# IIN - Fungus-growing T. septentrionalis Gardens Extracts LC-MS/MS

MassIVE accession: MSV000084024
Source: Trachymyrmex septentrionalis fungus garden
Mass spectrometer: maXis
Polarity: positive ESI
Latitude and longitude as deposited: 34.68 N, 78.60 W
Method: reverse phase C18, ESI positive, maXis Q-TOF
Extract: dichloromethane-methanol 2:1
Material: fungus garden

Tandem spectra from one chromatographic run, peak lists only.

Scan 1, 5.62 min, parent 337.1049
101.102 [43]
103.074 [100]
104.075 [16]
105.039 [31]
105.965 [24]
107.042 [14]
111.113 [14]
120.074 [14]
125.054 [16]
140.129 [19]
141.069 [13]
147.052 [23]
149.061 [44]
160.993 [36]
161.121 [13]
162.925 [10]
163.148 [21]
172.136 [8]
177.090 [11]
198.016 [12]
199.145 [21]
201.972 [9]
203.100 [25]
211.154 [20]
212.185 [15]
215.028 [16]
217.030 [15]
227.229 [16]
256.266 [26]
267.174 [12]
271.217 [12]
271.295 [8]
279.041 [14]
313.206 [10]
320.295 [10]

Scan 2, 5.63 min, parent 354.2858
98.014 [12]
101.093 [21]
103.075 [100]
104.077 [11]
107.072 [15]
111.083 [10]
119.065 [12]
141.026 [13]
145.129 [24]
149.055 [13]
160.994 [10]
163.012 [11]
163.134 [5]
187.918 [10]
197.012 [9]
212.059 [12]
235.060 [18]
243.150 [14]
280.248 [11]
326.321 [15]
329.179 [12]

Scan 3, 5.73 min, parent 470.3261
105.073 [10]
117.069 [14]
139.033 [10]
147.080 [17]
185.138 [9]
199.107 [16]
203.143 [21]
223.132 [9]
224.020 [11]
227.150 [6]
233.071 [6]
250.094 [11]
289.029 [12]
289.063 [7]
293.106 [12]
297.115 [8]
297.180 [17]
297.279 [6]
301.180 [8]
314.197 [14]
317.139 [10]
323.152 [9]
324.203 [9]
334.982 [13]
335.116 [6]
335.158 [31]
352.161 [11]
353.249 [100]
354.246 [62]
372.173 [29]
373.187 [11]
379.230 [8]
387.292 [7]
391.077 [8]
411.195 [7]
467.243 [7]

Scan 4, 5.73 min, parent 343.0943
95.037 [5]
96.041 [3]
112.073 [4]
119.048 [3]
126.000 [3]
136.021 [4]
161.014 [5]
165.975 [5]
166.986 [3]
174.130 [4]
176.107 [3]
179.055 [3]
179.116 [3]
188.049 [3]
192.138 [3]
193.120 [3]
206.019 [3]
207.071 [3]
227.025 [3]
228.031 [10]
233.022 [3]
233.992 [3]
234.027 [4]
242.999 [7]
244.002 [4]
244.994 [3]
252.126 [2]
260.945 [3]
261.015 [100]
262.016 [11]
263.015 [3]
286.115 [2]
302.162 [3]
312.141 [3]
324.252 [3]
340.296 [3]

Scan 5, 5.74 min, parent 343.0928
96.052 [3]
97.048 [3]
109.011 [3]
126.003 [5]
136.022 [3]
149.093 [3]
165.980 [18]
166.980 [3]
169.992 [4]
177.016 [3]
179.025 [3]
198.035 [3]
200.042 [6]
211.225 [3]
216.001 [2]
216.185 [3]
227.026 [2]
233.029 [2]
234.007 [4]
235.008 [3]
243.003 [4]
246.154 [3]
247.197 [3]
260.046 [3]
260.732 [3]
261.017 [100]
262.023 [11]
263.017 [7]
264.031 [3]
267.083 [3]
279.078 [2]
301.174 [4]
305.060 [3]
311.067 [2]
328.145 [3]
341.319 [3]

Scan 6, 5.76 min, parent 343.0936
127.007 [15]
131.088 [32]
132.044 [11]
133.067 [12]
134.106 [10]
141.058 [12]
143.037 [10]
149.135 [14]
165.981 [17]
167.994 [19]
169.104 [17]
175.069 [10]
187.953 [11]
203.108 [15]
215.062 [14]
215.101 [11]
222.902 [13]
233.023 [22]
234.001 [13]
252.068 [14]
253.158 [7]
259.095 [11]
260.048 [18]
260.981 [9]
261.021 [100]
262.013 [30]
263.026 [13]
341.210 [9]
341.304 [13]
343.096 [16]

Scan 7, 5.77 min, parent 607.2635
105.072 [9]
119.083 [6]
136.913 [5]
144.082 [10]
149.087 [11]
178.119 [7]
190.087 [8]
198.105 [7]
199.170 [20]
225.141 [7]
243.124 [8]
251.074 [10]
261.041 [7]
299.107 [8]
305.171 [6]
305.202 [7]
309.159 [8]
313.214 [6]
328.077 [8]
337.102 [14]
347.182 [7]
359.938 [5]
360.033 [7]
382.197 [6]
383.161 [8]
386.206 [7]
396.210 [7]
421.047 [6]
469.023 [6]
501.400 [7]
511.141 [6]
527.105 [5]
543.304 [8]
589.400 [6]
605.139 [6]
607.265 [100]

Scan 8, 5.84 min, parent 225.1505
96.988 [10]
104.047 [9]
106.068 [10]
107.052 [13]
107.073 [10]
118.973 [18]
132.044 [100]
143.066 [19]
144.141 [35]
149.067 [9]
149.154 [12]
150.079 [22]
151.081 [14]
159.107 [16]
162.072 [15]
167.037 [10]
171.080 [19]
176.061 [17]
181.184 [7]
184.112 [19]
189.087 [10]
196.033 [6]
197.014 [8]
202.067 [6]
213.106 [9]
223.092 [13]

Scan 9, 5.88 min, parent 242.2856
109.989 [11]
125.044 [15]
133.978 [10]
184.084 [18]
186.098 [12]
216.040 [9]
242.285 [100]

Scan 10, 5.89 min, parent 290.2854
133.071 [8]
145.053 [7]
145.103 [9]
155.087 [6]
157.121 [8]
168.971 [11]
170.106 [8]
172.085 [6]
180.100 [31]
180.233 [6]
181.104 [10]
198.225 [30]
199.228 [36]
203.105 [15]
203.181 [10]
210.112 [11]
233.123 [4]
236.171 [19]
242.252 [10]
249.187 [29]
250.191 [9]
251.187 [11]
290.288 [100]

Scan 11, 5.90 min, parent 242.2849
131.049 [6]
137.080 [14]
153.033 [12]
155.057 [5]
178.031 [9]
180.172 [10]
185.093 [14]
193.093 [6]
197.049 [9]
221.002 [7]
233.044 [7]
240.125 [7]
242.284 [100]

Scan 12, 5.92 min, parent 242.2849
103.053 [12]
127.034 [14]
127.047 [18]
149.133 [10]
155.044 [14]
155.064 [29]
180.023 [21]
203.036 [7]
228.072 [18]
230.982 [20]
242.283 [100]

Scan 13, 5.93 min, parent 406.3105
138.109 [5]
151.072 [8]
160.088 [7]
169.090 [15]
173.097 [12]
175.078 [5]
177.165 [8]
192.084 [8]
199.112 [8]
201.121 [5]
216.150 [4]
226.102 [8]
229.142 [9]
237.224 [7]
240.919 [7]
251.147 [20]
289.156 [8]
293.192 [3]
294.057 [6]
307.209 [100]
308.206 [26]
309.204 [5]
310.236 [3]
310.839 [4]
315.989 [8]
323.163 [4]
325.232 [7]
326.216 [5]
341.233 [9]
347.189 [5]
356.140 [4]
364.103 [6]
371.108 [8]
379.157 [7]
395.202 [8]

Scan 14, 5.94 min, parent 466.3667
100.113 [3]
157.056 [2]
191.148 [15]
197.081 [2]
199.152 [4]
217.156 [2]
237.121 [2]
267.182 [2]
367.264 [100]
368.268 [21]
368.361 [2]
369.272 [6]
376.015 [2]

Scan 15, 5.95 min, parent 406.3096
95.059 [8]
149.061 [6]
156.076 [9]
157.003 [7]
166.996 [13]
167.982 [5]
173.095 [5]
187.118 [12]
188.110 [9]
208.133 [8]
217.156 [7]
229.164 [19]
240.777 [10]
250.048 [7]
250.127 [8]
251.141 [13]
251.161 [9]
259.169 [6]
307.212 [100]
307.257 [7]
308.211 [21]
310.896 [6]
323.143 [6]
323.228 [5]
328.143 [6]
339.226 [6]
341.249 [5]
343.007 [6]
356.867 [5]
359.264 [5]
365.139 [5]
370.207 [5]
393.291 [4]
401.163 [7]

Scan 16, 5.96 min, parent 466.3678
100.115 [11]
110.073 [4]
153.017 [5]
159.045 [5]
165.050 [4]
173.055 [4]
175.113 [4]
199.153 [4]
201.033 [5]
207.075 [3]
209.103 [4]
217.165 [3]
225.021 [4]
231.068 [3]
233.028 [4]
237.040 [5]
252.081 [3]
256.057 [4]
293.076 [4]
296.312 [4]
298.019 [6]
307.215 [11]
309.079 [5]
317.137 [5]
326.225 [4]
337.181 [3]
343.816 [5]
345.117 [3]
351.255 [5]
357.188 [6]
367.268 [100]
367.374 [4]
368.264 [29]
399.788 [5]
439.975 [4]
463.299 [3]

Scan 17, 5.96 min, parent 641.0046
101.083 [28]
115.078 [50]
133.087 [26]
141.064 [25]
153.139 [28]
183.032 [20]
190.123 [39]
197.024 [26]
223.153 [24]
233.153 [25]
255.072 [23]
263.038 [25]
277.174 [26]
296.147 [23]
297.074 [20]
323.216 [19]
328.104 [20]
349.846 [19]
350.189 [35]
357.126 [21]
376.197 [22]
383.161 [23]
387.100 [25]
393.046 [36]
395.279 [23]
415.245 [23]
416.055 [26]
436.025 [22]
455.290 [20]
459.293 [20]
486.656 [41]
542.285 [25]
584.892 [30]
602.023 [100]
638.415 [33]
639.309 [59]

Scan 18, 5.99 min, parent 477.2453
139.038 [4]
141.057 [3]
145.102 [3]
159.011 [2]
165.057 [2]
217.104 [2]
221.204 [2]
223.106 [2]
226.067 [2]
227.078 [4]
248.913 [2]
249.112 [3]
261.153 [3]
269.070 [3]
279.102 [2]
282.086 [3]
285.119 [3]
289.215 [2]
294.969 [3]
309.130 [2]
310.989 [2]
313.269 [2]
332.187 [4]
337.034 [4]
359.187 [2]
375.181 [3]
397.146 [2]
397.187 [29]
398.189 [2]
411.218 [2]
420.303 [5]
433.239 [3]
451.103 [3]
455.999 [2]
475.341 [2]
477.246 [100]

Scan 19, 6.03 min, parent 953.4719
98.984 [22]
111.111 [16]
127.041 [12]
145.049 [12]
155.014 [16]
172.992 [10]
173.020 [94]
201.139 [12]
233.081 [17]
245.035 [11]
317.061 [12]
317.189 [11]
341.209 [12]
352.996 [13]
355.318 [10]
425.331 [27]
426.352 [17]
427.349 [13]
439.342 [11]
443.337 [26]
484.761 [11]
523.305 [11]
525.319 [12]
533.279 [13]
575.745 [11]
589.089 [14]
600.242 [14]
615.244 [13]
615.347 [100]
616.357 [37]
617.366 [17]
680.742 [13]
685.083 [13]
753.102 [10]
785.953 [12]
808.497 [14]

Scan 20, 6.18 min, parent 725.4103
116.073 [6]
133.085 [8]
141.020 [5]
161.134 [3]
173.143 [3]
174.127 [3]
187.123 [3]
229.136 [4]
250.094 [4]
277.214 [4]
280.278 [4]
283.142 [4]
298.209 [3]
321.152 [3]
341.063 [4]
380.135 [4]
384.103 [3]
397.211 [5]
405.254 [3]
408.173 [3]
409.166 [5]
409.204 [3]
409.256 [3]
424.154 [3]
426.029 [3]
440.165 [3]
478.203 [4]
479.266 [3]
481.269 [3]
547.386 [3]
607.303 [3]
619.445 [3]
623.044 [4]
708.767 [3]
723.285 [3]
725.403 [100]

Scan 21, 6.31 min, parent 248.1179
103.143 [9]
123.014 [19]
124.017 [8]
152.988 [8]
153.098 [10]
155.037 [13]
157.051 [14]
159.039 [17]
167.006 [100]
167.997 [7]
173.049 [7]
175.060 [4]
179.059 [6]
185.012 [84]
186.024 [7]
191.073 [6]
192.077 [9]
192.098 [4]
194.106 [8]
203.022 [69]
204.026 [6]
204.989 [4]
209.131 [7]
221.035 [43]
226.043 [5]
230.107 [4]
239.051 [7]

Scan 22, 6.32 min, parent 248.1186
109.074 [19]
123.012 [14]
139.041 [23]
141.023 [25]
155.046 [23]
157.061 [21]
159.032 [15]
165.091 [17]
167.001 [54]
167.075 [7]
175.070 [13]
177.069 [18]
185.014 [100]
185.877 [17]
188.998 [17]
193.082 [10]
202.935 [14]
203.023 [39]
209.077 [19]
221.033 [35]
222.032 [17]
223.031 [15]
224.013 [17]

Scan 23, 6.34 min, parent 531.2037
97.994 [13]
99.049 [12]
99.992 [11]
168.008 [7]
185.012 [14]
201.135 [8]
222.037 [9]
228.151 [9]
252.158 [8]
267.092 [21]
268.089 [8]
268.178 [11]
275.147 [7]
280.001 [10]
285.059 [8]
285.102 [42]
286.103 [10]
295.056 [11]
303.113 [33]
305.101 [7]
326.121 [7]
329.148 [8]
350.124 [8]
362.151 [10]
375.297 [8]
394.333 [9]
413.148 [25]
414.153 [12]
452.358 [11]
477.289 [8]
480.319 [7]
495.237 [63]
496.229 [34]
497.233 [8]
499.179 [8]
531.203 [100]

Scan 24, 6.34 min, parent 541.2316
150.026 [8]
157.053 [12]
168.000 [6]
183.853 [8]
245.122 [7]
248.116 [10]
249.038 [9]
265.086 [7]
267.066 [9]
267.104 [8]
277.206 [9]
285.102 [33]
286.104 [13]
303.114 [17]
313.144 [13]
331.101 [6]
353.193 [7]
359.161 [8]
367.169 [16]
385.179 [16]
385.219 [7]
413.145 [11]
457.183 [13]
459.226 [8]
461.181 [8]
479.194 [7]
479.254 [53]
480.259 [19]
480.287 [17]
481.275 [7]
482.284 [7]
485.261 [7]
495.219 [36]
496.237 [23]
525.029 [7]
541.226 [100]

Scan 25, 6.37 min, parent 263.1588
109.010 [7]
124.007 [6]
136.021 [5]
149.090 [9]
150.029 [6]
151.034 [100]
152.040 [16]
155.804 [10]
160.986 [9]
164.040 [9]
180.141 [6]
183.065 [6]
205.078 [5]
207.096 [60]
207.858 [2]
208.103 [23]
208.139 [6]
209.090 [8]
223.104 [3]
235.065 [7]
263.158 [95]

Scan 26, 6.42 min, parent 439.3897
95.083 [11]
97.065 [17]
105.034 [11]
116.067 [11]
133.106 [9]
135.044 [8]
148.027 [8]
149.138 [12]
152.062 [10]
167.993 [12]
172.946 [8]
205.090 [37]
206.053 [9]
233.073 [11]
233.189 [13]
235.150 [12]
250.214 [8]
265.264 [15]
266.253 [8]
283.205 [10]
283.224 [11]
293.069 [8]
316.114 [8]
334.307 [8]
336.299 [8]
336.322 [14]
351.219 [8]
362.299 [10]
363.076 [8]
370.200 [12]
380.309 [100]
381.148 [8]
381.325 [37]
384.454 [8]
391.167 [8]
439.389 [61]

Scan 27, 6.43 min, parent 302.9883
111.087 [3]
122.008 [3]
131.086 [3]
145.067 [7]
145.102 [3]
147.119 [3]
165.978 [46]
166.083 [3]
166.981 [6]
167.975 [5]
177.111 [2]
195.079 [2]
223.113 [24]
224.115 [7]
256.089 [3]
266.999 [3]
276.201 [3]
283.191 [2]
286.150 [2]
300.993 [100]
302.985 [13]

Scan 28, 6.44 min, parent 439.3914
135.119 [29]
152.062 [17]
167.067 [14]
178.051 [11]
183.090 [12]
187.072 [16]
189.088 [13]
191.108 [28]
192.109 [20]
205.080 [11]
208.042 [12]
220.081 [13]
233.194 [14]
247.239 [11]
263.120 [10]
265.222 [13]
265.258 [22]
272.054 [14]
272.078 [13]
297.068 [10]
306.833 [10]
312.143 [11]
313.176 [17]
337.306 [12]
340.327 [10]
361.052 [12]
362.314 [11]
380.316 [100]
381.304 [26]
392.152 [14]
395.406 [13]
403.128 [11]
408.246 [10]
419.297 [10]
419.330 [11]
439.385 [48]

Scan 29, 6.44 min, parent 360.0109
97.104 [18]
105.036 [13]
109.087 [18]
112.019 [13]
112.095 [13]
151.015 [13]
152.033 [17]
154.941 [19]
159.118 [28]
163.078 [15]
174.094 [13]
176.020 [28]
182.149 [26]
186.026 [15]
187.080 [17]
188.063 [15]
192.082 [25]
227.178 [18]
238.217 [26]
244.000 [13]
254.200 [11]
257.141 [13]
258.149 [14]
263.152 [11]
275.153 [49]
277.008 [14]
277.994 [27]
293.153 [10]
300.219 [9]
301.140 [100]
301.972 [22]
305.994 [13]
311.240 [10]
321.178 [11]
357.105 [10]
358.313 [23]

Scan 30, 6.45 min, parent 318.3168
109.104 [25]
121.104 [34]
128.059 [24]
143.003 [30]
147.109 [44]
159.085 [32]
200.140 [39]
201.129 [28]
202.171 [17]
211.139 [40]
215.180 [21]
224.082 [26]
226.255 [100]
227.256 [19]
228.858 [13]
231.111 [15]
232.145 [43]
233.030 [32]
234.769 [25]
239.146 [10]
246.099 [35]
253.184 [20]
254.201 [19]
262.027 [23]
271.076 [20]
275.157 [27]
280.058 [29]
316.132 [28]

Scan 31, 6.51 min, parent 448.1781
123.114 [13]
151.047 [9]
155.024 [21]
157.076 [10]
172.072 [10]
181.071 [13]
191.153 [15]
199.096 [10]
209.045 [8]
213.968 [9]
217.067 [9]
224.127 [7]
230.080 [10]
231.165 [10]
233.127 [7]
236.144 [10]
238.064 [9]
247.205 [77]
249.218 [8]
251.096 [7]
258.024 [12]
258.078 [9]
276.120 [10]
337.203 [8]
386.249 [7]
387.112 [9]
399.174 [9]
404.192 [100]
405.199 [38]
406.163 [14]
406.202 [8]
409.268 [7]
430.335 [7]
430.460 [11]
431.280 [12]
448.184 [14]

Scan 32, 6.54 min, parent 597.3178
101.057 [7]
101.092 [6]
106.065 [6]
111.046 [18]
129.058 [27]
130.058 [8]
132.045 [100]
133.033 [5]
141.092 [5]
147.069 [7]
150.056 [30]
151.054 [8]
164.147 [6]
173.082 [10]
175.115 [10]
178.101 [7]
211.135 [32]
225.089 [5]
229.146 [14]
243.107 [11]
255.226 [5]
269.086 [23]
270.097 [16]
277.054 [11]
287.097 [9]
317.129 [9]
318.130 [6]
335.137 [9]
343.259 [5]
353.148 [6]
361.125 [9]
386.116 [5]
460.267 [5]
479.196 [6]
589.747 [6]
595.401 [12]

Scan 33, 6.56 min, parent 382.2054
119.061 [5]
120.065 [3]
136.089 [2]
151.038 [3]
152.146 [2]
155.017 [35]
159.119 [2]
171.064 [4]
176.116 [4]
177.098 [2]
182.157 [2]
184.043 [4]
191.144 [100]
192.148 [23]
206.156 [3]
210.069 [3]
228.064 [5]
341.124 [3]
359.120 [3]
375.120 [3]
377.127 [2]

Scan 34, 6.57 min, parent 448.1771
100.110 [3]
111.027 [2]
142.052 [4]
155.015 [4]
157.018 [3]
157.079 [3]
161.099 [3]
179.019 [3]
200.044 [2]
206.070 [2]
228.072 [2]
232.039 [10]
233.044 [3]
248.162 [2]
248.183 [2]
258.072 [3]
284.101 [2]
314.783 [2]
404.187 [100]
404.308 [4]
405.195 [18]
406.184 [9]
408.182 [2]
445.213 [3]
448.176 [28]

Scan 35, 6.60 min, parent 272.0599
100.040 [4]
105.076 [6]
109.071 [6]
116.054 [4]
117.057 [7]
119.061 [21]
120.055 [5]
130.159 [100]
131.160 [17]
137.131 [4]
142.071 [4]
155.017 [21]
157.015 [5]
157.043 [4]
161.008 [4]
167.991 [3]
172.115 [8]
173.128 [4]
181.137 [5]
191.133 [3]
192.981 [5]
194.980 [5]
195.977 [4]
201.121 [4]
209.989 [9]
225.222 [6]
230.004 [4]
231.000 [5]
243.104 [4]
246.017 [5]
249.008 [5]
254.016 [11]
255.193 [4]
256.266 [4]
264.026 [7]
270.326 [4]

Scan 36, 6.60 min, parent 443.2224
100.041 [21]
119.060 [19]
142.057 [7]
155.018 [100]
156.028 [8]
157.017 [9]
157.028 [12]
162.035 [6]
169.085 [5]
170.065 [8]
178.127 [5]
184.048 [15]
191.109 [6]
204.154 [5]
210.063 [22]
220.142 [5]
228.074 [10]
229.073 [4]
237.015 [5]
272.027 [6]
272.061 [55]
273.063 [4]
276.248 [6]
282.052 [5]
283.144 [5]
294.103 [4]
302.038 [4]
324.104 [5]
325.192 [5]
328.000 [4]
331.113 [5]
347.162 [5]
382.212 [15]
405.056 [5]
419.042 [5]
438.164 [4]

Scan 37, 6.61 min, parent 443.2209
100.044 [6]
109.068 [5]
119.062 [24]
121.061 [4]
136.110 [3]
149.133 [3]
155.019 [100]
155.087 [4]
156.021 [6]
172.042 [3]
174.034 [3]
185.051 [3]
192.149 [4]
194.992 [4]
208.059 [5]
209.987 [4]
210.066 [19]
224.107 [4]
228.070 [9]
253.194 [3]
254.024 [4]
254.173 [6]
265.133 [3]
270.958 [3]
272.025 [5]
272.063 [30]
273.060 [5]
274.062 [5]
291.147 [3]
294.100 [4]
334.655 [4]
382.213 [10]
383.198 [3]
397.308 [3]
401.163 [4]
415.149 [3]

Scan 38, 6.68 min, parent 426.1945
99.079 [3]
100.030 [3]
100.045 [5]
100.072 [4]
107.042 [5]
109.067 [9]
119.060 [23]
155.018 [100]
156.016 [7]
157.013 [4]
163.113 [5]
173.023 [5]
173.143 [4]
184.042 [16]
184.081 [4]
198.060 [8]
205.066 [3]
210.060 [8]
211.056 [4]
212.114 [3]
221.079 [4]
228.071 [6]
230.797 [4]
254.053 [6]
254.175 [7]
259.211 [4]
260.985 [4]
272.057 [29]
272.229 [3]
273.061 [8]
275.113 [4]
350.084 [4]
382.206 [8]
393.197 [5]
394.202 [5]
404.223 [3]

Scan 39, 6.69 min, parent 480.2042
119.056 [11]
122.102 [13]
127.144 [14]
138.018 [13]
155.019 [72]
157.019 [11]
159.118 [16]
163.033 [15]
168.001 [13]
176.992 [13]
184.046 [22]
185.042 [12]
210.045 [14]
210.063 [17]
212.031 [16]
228.065 [24]
253.116 [13]
257.236 [11]
279.066 [12]
290.087 [13]
308.063 [19]
313.204 [14]
316.134 [18]
343.927 [11]
345.095 [11]
345.203 [11]
355.820 [12]
382.137 [13]
382.215 [26]
383.099 [13]
402.151 [12]
404.181 [100]
405.176 [21]
405.251 [11]
434.235 [28]
480.202 [19]

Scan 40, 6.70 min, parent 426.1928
100.038 [11]
109.069 [8]
119.061 [30]
127.147 [4]
128.071 [3]
131.089 [3]
142.050 [4]
149.132 [4]
155.016 [100]
155.049 [6]
156.018 [4]
157.013 [6]
173.135 [6]
180.028 [3]
184.045 [6]
185.136 [7]
197.094 [5]
209.991 [3]
210.063 [4]
225.120 [3]
228.065 [4]
229.113 [4]
231.179 [3]
237.111 [3]
238.921 [3]
268.120 [4]
272.011 [4]
272.057 [42]
274.108 [3]
298.123 [4]
306.154 [3]
310.340 [3]
334.037 [3]
357.134 [3]
382.206 [11]
393.200 [13]
